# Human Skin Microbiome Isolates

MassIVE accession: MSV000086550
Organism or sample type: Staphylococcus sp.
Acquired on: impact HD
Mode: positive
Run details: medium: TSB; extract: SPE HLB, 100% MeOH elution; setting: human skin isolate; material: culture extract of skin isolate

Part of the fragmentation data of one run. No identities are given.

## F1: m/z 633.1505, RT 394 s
123.0881:16 149.0210:20 223.0470:23 225.0262:11 227.0224:17 283.2474:17 284.9980:13 285.9962:13 286.9930:21 298.0703:16 299.0500:40 300.0504:19 301.0496:25 355.0601:42 356.0584:21 357.0613:63 358.0570:19 361.0188:21 373.0930:23 630.4224:14 631.4346:18 631.4905:14 633.1502:999

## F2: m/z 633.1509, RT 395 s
73.0134:13 220.1121:8 223.0484:18 224.0441:8 225.0277:15 226.0245:15 227.0252:19 268.9808:12 281.0409:11 282.0377:10 283.0337:7 284.9963:10 286.0018:9 286.9964:15 299.0471:20 300.0500:24 301.0530:18 355.0627:36 356.0597:21 357.0601:24 358.0614:22 359.0171:12 361.0218:10 373.0892:11 375.0940:8 430.0798:9 631.4649:10 633.1497:999

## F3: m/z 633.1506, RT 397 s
73.0135:16 167.0345:19 223.0461:29 225.0284:25 227.0199:14 266.9911:14 268.9828:21 284.9992:28 285.9968:19 286.9924:28 299.0519:20 301.0473:30 355.0595:38 356.0595:32 357.0587:64 358.0684:15 359.0184:16 361.0206:53 373.0867:15 633.1492:999

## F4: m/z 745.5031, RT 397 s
81.0381:22 83.0548:12 95.0566:11 109.0718:17 123.0911:12 176.9698:20 194.9838:999 195.0569:11 195.9866:22 196.9847:11 341.2571:28 355.2773:16 475.2370:18 521.2832:11 551.5020:106 552.5095:51 553.5106:13 573.4805:47 574.4843:14 575.4658:49 576.4700:18 603.5297:15 745.5032:150

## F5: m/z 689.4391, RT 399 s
81.0378:19 95.0553:30 97.0701:20 109.0774:22 123.0909:42 137.1074:26 176.9691:21 194.9843:999 195.9869:50 196.9908:24 299.2467:19 447.1992:21 495.4373:157 496.4445:83 497.4435:25 521.4561:202 522.4553:74 523.4768:41 551.5065:26 685.4214:27 686.4467:486 686.9534:252 687.3594:28 687.4537:166 689.4433:101

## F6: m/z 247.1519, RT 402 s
98.0306:43 107.0330:88 120.0548:113 124.0611:999 125.0643:59 148.0637:267 154.0504:43 165.0935:73

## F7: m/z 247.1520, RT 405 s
83.0280:34 107.0322:56 120.0549:78 124.0610:999 125.0649:35 148.0629:300 154.0510:55 165.0912:101 189.0944:30

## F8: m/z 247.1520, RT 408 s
98.0287:21 107.0335:72 120.0541:73 124.0609:999 125.0628:22 137.0463:20 148.0639:297 154.0510:45 165.0923:127

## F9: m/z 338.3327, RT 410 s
69.0365:512 79.0223:246 81.0379:350 83.0544:905 86.0297:295 93.0403:594 95.0560:805 97.0353:621 97.0722:844 100.0469:685 107.0581:636 109.0734:480 111.0529:578 111.0894:428 114.0646:628 121.0751:805 123.0906:285 125.0700:360 128.0811:435 135.0923:999 139.0879:504 142.0996:275 149.1089:770 163.1275:351 296.3201:301 303.2925:444 321.3041:428 338.3309:702

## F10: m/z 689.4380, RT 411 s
83.0554:22 95.0563:28 120.9403:20 137.1058:30 194.9841:999 195.9869:39 196.9870:22 205.1729:20 211.1850:29 244.8311:22 353.2606:24 355.0646:23 495.4394:208 496.4378:51 497.4364:23 517.4183:40 521.4498:164 522.4542:20 523.4669:76 549.4920:21 550.5150:21 551.5145:25 685.4464:25 686.4393:321 687.4445:88 689.4370:196

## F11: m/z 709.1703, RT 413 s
83.0545:16 95.0549:14 109.0757:23 111.0885:18 194.9846:71 196.9891:16 198.9542:15 237.2024:17 239.2229:10 299.2479:19 341.2633:14 511.4585:12 521.4471:15 523.4634:14 535.4696:65 536.4817:22 537.4841:170 538.4879:77 539.4977:10 551.3237:11 663.4583:12 707.1712:999 707.3672:10 707.4518:10 709.1689:423

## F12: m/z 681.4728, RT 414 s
71.0516:19 81.0390:29 83.0547:23 85.0703:33 95.0551:20 97.0710:40 109.0739:67 111.0896:42 123.0919:41 125.1073:16 137.1076:46 151.1238:20 207.1935:17 211.1885:41 225.2037:23 285.2329:39 299.2490:19 311.2840:32 355.0611:38 359.0187:29 509.4539:999 510.4589:444 511.4615:91 523.4628:13 587.4988:16 607.3901:16 678.4544:16 679.4305:17

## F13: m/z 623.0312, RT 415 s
269.9230:44 287.9337:46 289.9328:77 291.9270:46 331.9445:120 351.9522:87 353.9479:41 373.9573:44 393.9644:237 395.9585:48 413.9712:145 415.9655:150 455.9840:205 457.9801:57 475.9904:227 477.9857:382 540.0046:999 541.0051:80 558.0159:355 623.0317:915

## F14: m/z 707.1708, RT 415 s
109.0741:26 194.9841:724 195.9882:65 196.9889:32 223.0458:26 225.0270:21 225.0449:23 284.9987:25 286.9971:26 299.0542:30 300.0541:24 355.0618:45 356.0600:28 357.0591:65 359.0218:24 361.0198:42 431.0803:24 509.4552:76 510.4582:91 511.4632:21 535.4658:34 536.4790:22 537.4857:79 538.4877:28 703.4534:40 704.4564:83 705.4606:27 707.1708:999

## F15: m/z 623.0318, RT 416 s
125.9655:45 269.9240:45 287.9350:43 289.9308:62 291.9269:52 329.9479:45 331.9444:110 333.9402:42 351.9511:88 353.9464:48 373.9567:39 393.9633:210 395.9603:43 413.9704:159 415.9653:135 455.9829:190 457.9783:64 475.9904:227 477.9857:370 540.0041:999 541.0069:107 558.0145:304 623.0317:907

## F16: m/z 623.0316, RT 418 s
287.9366:44 289.9316:65 329.9470:46 331.9438:118 351.9507:95 353.9471:48 373.9558:47 393.9634:216 413.9691:128 415.9670:142 455.9830:208 457.9807:59 475.9898:208 477.9852:352 540.0043:999 541.0059:101 558.0146:319 623.0323:874

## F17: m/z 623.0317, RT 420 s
269.9250:49 287.9351:42 289.9323:63 291.9258:46 311.9360:39 331.9431:147 351.9510:87 353.9470:41 393.9636:205 395.9620:41 413.9702:135 415.9662:131 455.9820:189 457.9765:45 475.9889:194 477.9855:402 540.0043:999 541.0064:103 558.0153:295 623.0319:913

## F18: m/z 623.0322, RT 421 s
269.9235:49 289.9317:76 290.9153:41 291.9268:45 331.9430:138 333.9382:47 351.9505:89 353.9469:57 373.9564:41 393.9634:250 413.9704:139 415.9670:150 455.9825:193 457.9792:63 475.9901:217 477.9854:394 540.0037:999 541.0065:107 558.0156:329 623.0316:935

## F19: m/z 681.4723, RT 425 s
81.0370:22 83.0536:27 85.0713:27 95.0555:54 97.0706:28 109.0731:51 111.0875:28 123.0897:29 125.1044:13 137.1107:36 211.1880:54 285.2313:43 286.2332:19 299.2473:74 311.2867:34 369.2512:14 439.1948:30 495.2622:77 496.2624:26 509.4534:999 510.4567:314 511.4604:68 551.3267:61 552.3262:26 607.3871:60 608.3890:22 663.4589:56 679.4384:14

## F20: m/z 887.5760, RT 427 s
194.9852:20 198.9556:13 645.3409:10 685.4412:7 725.4360:17 726.4375:7 887.5745:999

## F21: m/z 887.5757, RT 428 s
194.9836:19 370.2611:6 523.4697:6 645.3473:17 717.4669:8 725.4413:13 887.5741:999

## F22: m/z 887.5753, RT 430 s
194.9843:23 198.9510:17 299.2491:7 370.2685:7 509.4555:11 523.4667:7 645.3406:24 646.3510:17 685.4297:10 686.4631:7 717.4718:20 725.4366:34 887.5737:999

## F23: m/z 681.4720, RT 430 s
81.0378:24 85.0689:34 95.0570:49 97.0711:40 109.0739:83 123.0919:50 137.1086:50 151.1247:32 193.1737:20 207.1918:32 211.1870:50 225.2048:29 285.2319:61 299.2451:95 369.2541:64 439.1999:41 495.2666:155 496.2638:38 509.4536:999 510.4558:447 511.4625:62 551.3274:126 552.3285:49 607.3889:150 608.3922:54 663.4542:90 664.4562:23 679.4230:21

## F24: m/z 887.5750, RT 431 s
194.9832:19 198.9571:10 509.4478:7 631.3282:14 645.3502:17 646.3577:8 659.3679:13 660.3806:6 686.4395:9 717.4747:9 725.4390:39 726.4385:9 739.4493:7 887.5760:999

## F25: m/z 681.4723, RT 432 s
83.0537:27 85.0712:21 95.0569:76 97.0717:20 109.0727:68 123.0915:48 125.1057:22 137.1057:35 151.1243:24 211.1898:44 285.2277:59 299.2475:61 311.2854:24 369.2576:49 439.1956:37 495.2621:189 496.2690:38 509.4538:999 510.4571:361 511.4573:69 551.3292:167 552.3291:43 607.3890:117 608.3964:72 663.4504:91 664.4536:26 665.4607:16 678.4419:23

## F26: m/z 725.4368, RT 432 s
194.9844:111 198.9559:118 299.2448:11 439.1967:19 495.2627:72 496.2665:33 535.4702:34 537.4780:13 551.3280:76 551.5024:62 552.3328:28 552.5045:16 607.3934:67 608.3901:25 663.4586:35 664.4550:22 685.4372:999 686.4402:412 687.4424:83 703.4493:11 704.4449:14 725.4371:116

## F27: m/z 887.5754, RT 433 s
194.9831:46 195.9884:8 198.9563:25 230.2299:9 509.4539:19 631.3338:21 632.3353:11 645.3448:17 646.3522:11 659.3646:18 686.4416:11 717.4686:15 718.4667:10 725.4335:49 887.5754:999

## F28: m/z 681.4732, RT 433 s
83.0540:31 85.0699:31 95.0557:58 97.0717:26 109.0744:59 111.0877:71 123.0910:52 125.1083:30 137.1082:36 151.1269:41 211.1872:70 285.2295:90 299.2452:100 369.2587:25 439.1993:41 495.2665:194 496.2681:58 509.4525:999 510.4573:475 511.4610:98 537.4863:29 551.3275:225 552.3293:51 607.3878:192 608.3950:87 663.4523:73 664.4502:42 679.4368:39

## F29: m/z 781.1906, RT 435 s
105.0425:58 122.0716:35 124.0607:27 149.0224:27 198.9559:34 223.0501:60 225.0272:29 284.9967:43 299.0509:99 300.0523:45 301.0502:30 355.0608:137 356.0638:109 357.0599:144 359.0199:62 360.0213:31 361.0172:49 371.0974:37 373.0948:54 430.0883:27 431.0790:37 447.1168:27 523.4665:65 524.4798:31 551.3289:27 607.3885:36 725.4404:79 781.1912:999

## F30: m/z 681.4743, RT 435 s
81.0393:21 95.0551:41 97.0724:29 109.0724:50 123.0910:33 137.1074:39 151.1266:20 211.1907:49 285.2294:32 286.2330:28 299.2477:36 311.2845:32 383.1340:19 439.2007:59 440.2011:23 495.2613:278 496.2736:61 509.4524:999 510.4561:402 511.4675:50 537.4985:20 551.3270:321 552.3304:46 607.3878:213 608.3937:60 663.4557:128 664.4560:30 679.4523:27

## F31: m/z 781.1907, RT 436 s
105.0401:35 122.0700:26 124.0600:25 149.0219:32 167.0340:30 198.9542:32 223.0459:61 224.0499:30 284.9985:71 285.9973:28 286.9933:30 299.0493:66 301.0480:47 355.0615:145 356.0618:129 357.0586:151 358.0603:36 359.0197:59 360.0181:57 361.0194:52 371.0926:33 373.0912:43 429.0822:38 431.0825:28 551.3252:32 607.3922:25 725.4381:32 781.1903:999

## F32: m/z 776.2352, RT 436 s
149.0214:85 167.0355:73 194.9839:59 223.0469:254 224.0510:78 225.0279:83 266.9855:75 281.0367:78 284.9989:212 286.9952:55 297.0699:91 299.0494:438 300.0522:128 301.0515:78 341.0068:68 355.0610:999 356.0634:342 357.0573:155 359.0204:384 360.0202:106 361.0165:74 371.0941:329 372.0924:80 373.0891:75 415.0326:75 429.0848:168 430.0841:87 431.0826:59

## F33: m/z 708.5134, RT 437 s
109.0726:56 194.9839:519 195.9886:120 196.9917:92 198.9597:51 299.2476:55 439.1986:239 440.2048:60 495.2610:794 496.2689:336 511.4589:87 523.4661:51 535.4706:661 536.4728:184 537.4843:440 538.4913:162 551.3292:925 552.3307:349 553.3299:92 607.3914:999 608.3969:250 609.3918:88 663.4539:528 664.4565:411 665.4603:75 705.2075:135 705.4832:57 706.2098:108

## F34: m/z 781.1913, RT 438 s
105.0414:59 122.0706:80 223.0473:95 268.9888:31 281.0378:29 284.9984:45 286.9961:29 299.0522:98 300.0500:77 301.0475:64 355.0625:200 356.0618:99 357.0590:113 358.0580:40 359.0185:65 360.0205:51 361.0196:58 371.0911:44 372.0955:42 373.0917:34 429.0850:51 431.0824:49 523.4709:44 551.3241:40 607.3887:34 725.4378:44 726.4388:41 781.1906:999

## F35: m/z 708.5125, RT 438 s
95.0565:73 109.0748:47 123.0893:53 194.9843:477 195.9865:101 196.9873:63 198.9587:49 299.2455:79 439.1947:113 495.2634:914 496.2650:248 497.2586:52 511.4620:126 535.4705:562 536.4727:150 537.4862:343 538.4886:94 551.3260:999 552.3315:369 553.3347:56 607.3906:953 608.3915:331 609.4004:73 663.4570:702 664.4573:414 665.4645:76 705.4706:77 706.4645:58

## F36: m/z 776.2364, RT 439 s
149.0198:100 194.9841:93 223.0470:314 225.0280:190 281.0401:115 284.9962:375 285.9973:59 297.0695:101 299.0503:577 300.0520:98 301.0452:73 355.0605:999 356.0618:359 357.0584:198 358.0596:104 359.0203:413 360.0223:164 361.0166:76 371.0930:234 373.0862:109 415.0303:96 429.0817:251 430.0844:168 431.0828:68 432.0820:53 445.1152:59 446.1147:58 503.1038:59

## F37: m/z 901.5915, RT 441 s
194.9844:34 537.4903:11 645.3451:27 659.3569:22 673.3698:17 725.4282:12 731.5029:18 739.4523:14 740.4508:12 901.5898:999

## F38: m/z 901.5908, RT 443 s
194.9838:32 631.3262:11 645.3500:57 646.3596:16 659.3627:27 660.3640:14 725.4474:12 726.4401:9 731.4827:15 739.4612:14 901.5914:999

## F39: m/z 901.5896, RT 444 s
194.9833:27 198.9567:20 299.2448:10 355.0667:10 537.4857:9 631.3267:10 645.3531:35 646.3469:9 659.3642:30 685.4338:11 686.4319:10 725.4329:11 731.4878:12 737.4341:11 739.4545:20 901.5911:999

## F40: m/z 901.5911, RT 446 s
194.9845:112 645.3497:53 659.3678:36 685.4292:31 725.4286:37 737.4359:34 739.4457:62 739.4994:30 901.5904:999

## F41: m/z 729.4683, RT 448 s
176.9711:10 194.9842:447 198.9550:59 475.2377:15 535.4666:35 536.4684:35 537.4830:45 559.4588:10 685.4376:999 686.4399:463 687.4442:110 688.4418:23 703.4510:12 704.4491:10 726.4371:71 727.4438:30 729.4692:42

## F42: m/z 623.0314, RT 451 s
289.9327:46 331.9444:105 351.9503:68 393.9641:205 413.9711:132 415.9659:131 455.9839:190 457.9780:66 475.9893:185 477.9848:409 540.0046:999 541.0075:90 558.0144:333 559.0177:45 623.0311:987

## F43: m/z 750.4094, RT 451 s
194.9838:35 198.9568:72 216.9679:18 437.1844:13 693.3514:19 709.3814:999 710.3842:453 711.3810:471 712.3842:206 713.3876:29 747.5020:17

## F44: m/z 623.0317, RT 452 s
289.9323:47 331.9452:96 351.9510:72 391.9689:52 393.9631:207 395.9586:40 413.9713:138 415.9665:129 455.9841:208 457.9770:48 475.9897:188 477.9844:359 540.0042:999 541.0070:81 558.0158:320 623.0317:976

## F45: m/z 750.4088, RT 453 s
137.0345:10 194.9828:35 196.9885:13 198.9562:81 216.9664:20 523.4688:11 693.3528:11 695.3477:11 709.2919:11 709.3824:999 710.3005:11 710.3859:507 711.3837:598 712.3860:237 713.3870:49 750.4000:21

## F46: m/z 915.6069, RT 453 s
194.9848:28 198.9598:21 645.3520:44 646.3474:20 673.3773:19 674.3785:12 739.4417:11 751.4439:14 752.4572:14 915.6061:999

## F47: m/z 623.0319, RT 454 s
287.9339:41 289.9312:66 290.9155:50 291.9271:43 331.9443:125 351.9529:83 353.9464:50 393.9638:204 395.9595:44 413.9706:125 415.9664:132 455.9846:157 457.9774:79 475.9901:197 477.9858:406 540.0039:999 541.0054:83 558.0144:296 623.0317:959

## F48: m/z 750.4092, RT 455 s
194.9823:25 198.9563:82 216.9696:13 437.1880:12 693.3517:13 694.3539:12 695.3426:13 709.3818:999 710.3859:506 711.3828:526 712.3835:175 713.3879:33 747.4911:10 750.4088:18

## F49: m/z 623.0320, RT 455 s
125.9664:52 269.9241:49 287.9358:42 289.9320:83 290.9143:44 329.9477:41 331.9447:103 333.9413:59 351.9515:102 353.9496:50 393.9636:257 395.9594:50 413.9704:161 415.9684:160 455.9816:201 457.9792:49 475.9889:244 477.9848:372 540.0035:999 541.0067:102 558.0143:334 623.0315:968

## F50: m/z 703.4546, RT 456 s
95.0557:21 111.0894:18 123.0912:30 176.9729:33 194.9841:999 195.9877:43 196.9891:20 211.1896:23 387.1840:14 401.2108:11 461.2302:12 475.2388:11 509.4536:225 510.4568:69 511.4614:16 531.4328:34 532.4366:21 535.4679:45 536.4735:13 607.3910:16 671.3880:14 700.4178:12 701.4047:17 701.5626:14 703.4568:379

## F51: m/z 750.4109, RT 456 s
194.9849:18 198.9555:79 693.3412:18 709.3813:999 710.3864:557 711.3820:523 712.3872:223 713.3925:33 750.4099:26
